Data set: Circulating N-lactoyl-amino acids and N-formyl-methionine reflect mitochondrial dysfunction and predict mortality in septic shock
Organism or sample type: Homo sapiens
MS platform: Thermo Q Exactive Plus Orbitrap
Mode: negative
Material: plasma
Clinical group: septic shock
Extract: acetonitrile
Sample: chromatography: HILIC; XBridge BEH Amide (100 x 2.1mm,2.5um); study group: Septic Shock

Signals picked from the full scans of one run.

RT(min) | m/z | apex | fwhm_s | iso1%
1.51 | 241.181 | 5.2e5 | 9 | -
1.51 | 838.561 | 4.2e5 | 7 | 58
1.51 | 342.203 | 2.6e5 | 6 | -
1.51 | 851.593 | 2.5e5 | 7 | -
1.51 | 93.401 | 2.3e5 | 7 | -
1.51 | 849.576 | 1.9e5 | 6 | -
1.51 | 826.596 | 1.9e5 | 5 | -
1.51 | 431.208 | 1.8e5 | 7 | -
1.51 | 775.549 | 1.6e5 | 5 | 75
1.53 | 748.528 | 5.4e5 | 6 | 40
1.53 | 127.028 | 5.4e5 | 7 | -
1.53 | 236.105 | 4.9e5 | 7 | -
1.53 | 239.165 | 4.7e5 | 8 | -
1.53 | 790.536 | 4.7e5 | 5 | -
1.53 | 191.108 | 4.0e5 | 6 | -
1.53 | 479.265 | 3.8e5 | 8 | -
1.53 | 295.808 | 3.7e5 | 44 | -
1.53 | 746.513 | 3.6e5 | 6 | -
1.53 | 96.033 | 3.6e5 | 8 | -
1.53 | 171.055 | 3.4e5 | 6 | -
1.53 | 557.246 | 3.1e5 | 6 | 41
1.53 | 445.333 | 2.7e5 | 9 | -
1.53 | 827.594 | 2.5e5 | 8 | 58
1.53 | 364.188 | 2.4e5 | 5 | -
1.53 | 173.072 | 2.1e5 | 12 | -
1.53 | 309.171 | 2.1e5 | 8 | -
1.53 | 774.546 | 2.0e5 | 7 | -
1.53 | 320.085 | 1.9e5 | 6 | -
1.53 | 180.067 | 1.7e5 | 10 | -
1.53 | 772.529 | 1.7e5 | 5 | -
1.53 | 404.208 | 1.6e5 | 6 | -
1.53 | 254.998 | 1.6e5 | 7 | -
1.53 | 108.046 | 1.5e5 | 9 | -
1.53 | 171.064 | 1.4e5 | 6 | -
1.53 | 354.204 | 1.3e5 | 5 | -
1.53 | 181.124 | 1.2e5 | 9 | -
1.53 | 256.995 | 9.9e4 | 7 | -
1.53 | 122.025 | 7.0e4 | 15 | -
1.55 | 216.063 | 8.5e5 | 9 | -
1.55 | 593.479 | 6.0e5 | 10 | 40
